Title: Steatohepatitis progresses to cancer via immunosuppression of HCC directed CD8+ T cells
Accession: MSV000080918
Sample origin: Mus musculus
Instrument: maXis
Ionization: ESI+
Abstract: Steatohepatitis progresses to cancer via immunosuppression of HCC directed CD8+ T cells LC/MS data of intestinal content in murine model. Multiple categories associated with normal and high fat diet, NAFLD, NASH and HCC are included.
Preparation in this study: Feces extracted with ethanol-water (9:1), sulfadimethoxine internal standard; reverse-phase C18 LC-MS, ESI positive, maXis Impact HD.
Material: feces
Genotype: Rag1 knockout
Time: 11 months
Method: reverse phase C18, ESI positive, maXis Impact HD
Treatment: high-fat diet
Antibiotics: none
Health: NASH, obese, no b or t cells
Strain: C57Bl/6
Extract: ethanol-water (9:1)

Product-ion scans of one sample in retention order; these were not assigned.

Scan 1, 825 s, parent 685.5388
101.071 4
102.065 3
185.018 3
263.174 3
264.280 2
313.215 3
323.297 2
445.368 10
605.444 3
621.593 3
631.472 4
681.411 3
683.526 18
685.541 100

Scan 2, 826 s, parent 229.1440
90.978 5
124.086 6
149.072 6
158.072 9
158.967 6
162.052 6
174.100 5
181.973 6
184.894 11
189.054 6
190.100 4
190.119 6
211.125 5
229.143 100

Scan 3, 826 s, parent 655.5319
275.166 3
346.256 6
348.263 6
590.469 2
652.505 4
653.516 75
655.531 100

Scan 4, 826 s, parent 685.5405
101.070 5
147.086 2
200.099 2
207.994 2
387.330 2
545.432 3
585.460 2
597.492 2
617.442 2
631.481 3
681.539 2
682.548 5
683.525 21
685.540 100

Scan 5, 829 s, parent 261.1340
80.947 9
107.023 16
120.078 8
133.971 8
194.011 12
212.896 11
214.985 12
215.884 9
261.135 100

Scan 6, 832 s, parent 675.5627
90.056 3
99.076 3
167.068 3
231.200 4
307.263 4
389.326 3
415.302 3
605.449 12
611.500 4
657.522 4
660.919 3
672.526 16
673.537 24
675.555 100

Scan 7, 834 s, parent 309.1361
90.978 8
115.078 9
117.069 5
123.114 6
133.099 11
166.168 7
266.114 7
272.158 9
282.024 12
307.269 26
309.135 100

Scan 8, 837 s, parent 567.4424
173.096 11
252.268 16
258.164 25
259.156 7
264.273 47
265.278 11
282.281 28
300.292 15
310.319 10
312.328 9
546.526 42
547.528 16
548.533 8
567.444 100

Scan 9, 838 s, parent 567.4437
173.097 11
252.270 20
258.161 25
264.277 46
265.274 20
282.286 14
300.295 27
310.327 8
312.335 7
546.527 19
547.530 25
565.425 9
565.567 9
567.442 100

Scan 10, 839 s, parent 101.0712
83.084 4
98.008 7
101.070 100

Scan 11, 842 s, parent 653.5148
233.155 1
247.172 2
259.211 1
289.179 2
307.266 2
328.654 1
331.261 1
346.247 2
347.254 2
586.519 3
589.459 2
615.540 1
651.498 3
653.514 100

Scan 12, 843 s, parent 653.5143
193.117 1
233.147 1
247.171 1
248.171 1
275.166 2
276.168 2
307.268 2
346.256 4
348.267 1
586.515 2
589.462 1
635.580 1
651.503 2
653.514 100

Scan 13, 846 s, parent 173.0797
89.074 6
113.038 5
130.062 11
134.059 8
151.939 6
173.078 100

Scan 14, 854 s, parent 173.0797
98.061 6
130.057 5
151.938 7
157.086 7
173.080 100

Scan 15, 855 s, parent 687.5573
623.545 3
634.465 3
641.542 3
667.460 4
667.796 10
668.126 6
668.472 4
670.344 3
684.507 3
684.545 6
684.591 3
685.488 5
685.542 52
687.559 100

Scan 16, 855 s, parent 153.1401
111.055 7
153.140 100

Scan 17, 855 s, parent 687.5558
305.872 3
446.427 3
487.415 4
545.424 4
667.450 14
667.785 11
668.142 5
683.518 5
684.544 3
684.836 4
685.427 6
685.546 37
685.637 3
687.558 100

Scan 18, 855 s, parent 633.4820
132.988 4
142.944 4
150.142 4
169.101 4
187.073 5
267.134 4
325.205 4
545.353 5
565.472 10
630.508 11
630.549 8
631.469 24
631.527 41
633.485 100

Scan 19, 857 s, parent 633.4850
131.008 7
226.962 8
237.113 5
269.150 4
299.043 4
362.940 5
563.429 6
565.458 9
615.529 5
630.457 5
630.507 9
631.483 17
631.530 51
633.483 100

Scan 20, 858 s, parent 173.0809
128.108 8
142.816 4
173.082 100

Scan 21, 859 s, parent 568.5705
265.247 10
270.277 10
282.282 36
300.295 29
301.293 18
310.303 12
492.551 10
551.557 8
559.081 8
565.402 14
565.455 70
565.573 9
566.464 32
568.575 100

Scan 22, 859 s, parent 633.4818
101.071 5
158.968 3
173.066 4
241.116 7
324.200 5
326.229 6
565.464 12
566.471 5
592.455 4
630.515 6
631.403 5
631.465 19
631.528 17
633.486 100

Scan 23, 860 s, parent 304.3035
97.097 8
190.025 6
194.918 5
212.241 14
213.243 8
256.028 7
302.296 7
304.303 100

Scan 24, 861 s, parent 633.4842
81.068 3
171.044 3
241.116 4
267.138 8
324.214 4
325.215 3
365.328 3
385.384 4
521.586 3
565.468 8
630.525 11
631.461 10
631.530 29
633.486 100

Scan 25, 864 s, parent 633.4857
227.104 6
241.128 4
269.158 5
324.204 12
325.212 4
326.220 4
491.463 4
565.472 4
566.456 4
630.516 6
631.421 6
631.461 12
631.531 18
633.480 100

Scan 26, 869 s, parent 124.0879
96.044 1
124.088 100

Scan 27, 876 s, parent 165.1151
109.076 8
123.094 5
124.088 20
125.059 10
125.085 18
125.109 7
148.084 17
149.088 8
165.116 100

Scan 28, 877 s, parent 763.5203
101.071 100
102.075 6
102.127 4
216.924 3
226.956 7
693.569 4
763.515 6

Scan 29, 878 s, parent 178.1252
91.051 1
92.059 2
108.079 1
119.051 20
137.097 2
145.814 1
157.165 2
178.124 100

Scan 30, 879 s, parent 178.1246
91.053 2
94.905 2
107.969 2
119.050 24
121.068 1
133.077 2
136.076 2
161.064 2
162.088 2
178.125 100

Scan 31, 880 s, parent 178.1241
91.053 6
94.900 5
119.050 6
121.068 6
137.104 8
137.923 5
139.994 8
153.937 8
154.042 9
155.932 6
159.949 5
178.126 100

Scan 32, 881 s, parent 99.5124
74.936 5
88.005 24
89.003 6
91.003 6
97.010 100
98.007 14

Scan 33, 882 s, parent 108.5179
77.997 6
85.985 6
86.007 4
87.004 100
88.004 9
90.947 5
96.009 94
97.010 23
98.012 39
99.010 11
100.012 4
102.014 5
103.997 6
105.016 26

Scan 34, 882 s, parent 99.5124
77.999 6
78.999 4
82.997 4
87.003 37
88.004 57
88.954 5
89.004 9
89.882 5
90.946 6
91.008 5
96.009 67
97.010 100
98.008 44

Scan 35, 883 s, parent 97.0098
77.998 23
85.986 18
86.006 30
87.004 100
90.947 19
94.013 51
95.008 23
97.009 17

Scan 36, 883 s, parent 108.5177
77.002 5
77.998 8
86.004 10
87.004 95
87.041 4
89.007 8
90.948 5
95.012 6
96.010 100
97.012 3
98.013 19
99.946 7
100.946 4
105.014 11

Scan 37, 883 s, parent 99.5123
74.937 4
77.998 4
79.000 7
87.004 46
87.061 5
88.004 30
89.003 8
90.950 6
92.951 3
96.010 64
96.987 8
97.010 100
97.997 5

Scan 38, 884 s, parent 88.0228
77.997 52
85.007 19
86.005 100

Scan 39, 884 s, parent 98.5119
74.928 6
86.912 7
87.003 55
88.005 19
88.120 9
89.000 6
95.008 6
95.946 3
96.009 100
96.083 8
97.010 52

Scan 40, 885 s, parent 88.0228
75.943 27
77.988 39
78.038 39
82.994 33
86.005 100
86.098 27

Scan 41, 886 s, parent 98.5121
74.936 6
77.998 12
86.007 12
86.931 6
87.005 30
88.003 18
88.024 9
88.953 4
90.949 7
92.949 11
96.009 100
97.011 24

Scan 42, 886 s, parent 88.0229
76.999 25
77.998 100
85.995 34
86.007 55

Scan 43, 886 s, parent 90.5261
77.997 4
79.021 11
80.019 4
86.019 6
87.004 100
88.005 46
88.023 26
89.014 4

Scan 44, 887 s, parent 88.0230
86.006 100

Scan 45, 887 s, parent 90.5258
77.997 12
79.016 14
87.005 100
87.026 4
87.930 6
88.008 8
88.024 25

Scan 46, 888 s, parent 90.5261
77.999 7
79.017 6
87.004 100
88.024 10

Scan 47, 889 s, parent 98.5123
77.998 5
82.063 5
86.007 16
86.028 8
87.003 45
88.003 10
90.948 13
95.012 14
96.010 100
97.008 24

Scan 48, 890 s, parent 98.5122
77.997 5
86.005 8
87.004 100
90.947 10
96.009 64
96.112 5
97.010 11

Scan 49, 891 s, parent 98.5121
77.003 5
77.996 7
86.005 14
86.927 3
87.004 85
90.947 11
92.064 3
95.012 11
96.009 100

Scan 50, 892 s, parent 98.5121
77.999 8
79.015 3
86.007 9
87.004 83
88.006 5
90.947 8
95.011 10
96.009 100
97.011 6

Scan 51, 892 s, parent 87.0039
84.014 71
87.003 100

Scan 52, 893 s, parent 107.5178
75.008 21
82.980 12
84.014 43
85.885 29
86.007 69
93.004 22
93.021 100
95.010 52
96.011 46
98.016 18
102.027 19
104.035 24
105.030 12

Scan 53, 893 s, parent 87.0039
75.008 39
77.000 62
84.018 100

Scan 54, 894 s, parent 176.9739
91.954 14
118.940 12
124.968 14
128.986 14
131.003 75
136.937 14
144.992 14
149.014 52
153.994 23
156.035 13
159.963 11
165.058 17
167.023 100
174.981 17

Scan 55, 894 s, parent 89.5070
78.000 9
86.005 8
87.004 100

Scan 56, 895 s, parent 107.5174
77.000 8
86.006 55
87.003 15
88.954 13
90.952 7
93.021 100
95.011 50
96.009 19
98.014 13
105.031 10

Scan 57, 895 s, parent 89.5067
77.999 7
86.007 10
87.003 100

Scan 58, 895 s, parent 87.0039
76.998 43
84.016 57
87.005 100

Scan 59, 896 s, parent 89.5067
77.998 7
86.005 8
87.004 100

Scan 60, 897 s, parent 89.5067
77.998 6
86.006 12
87.004 100

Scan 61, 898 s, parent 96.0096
77.999 6
86.006 17
87.004 100
96.010 60

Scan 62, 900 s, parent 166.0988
79.055 8
84.960 100
90.947 7
102.972 14
115.966 5
119.973 5
120.079 10
124.090 5
128.998 6
131.976 7
134.970 5
139.979 5
140.950 9
143.997 13

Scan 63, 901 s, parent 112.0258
77.997 8
87.003 100
88.004 15
88.954 3
90.947 18
96.009 47
97.009 14
98.008 6
99.013 11
99.948 7
105.016 6
106.016 6
108.959 4
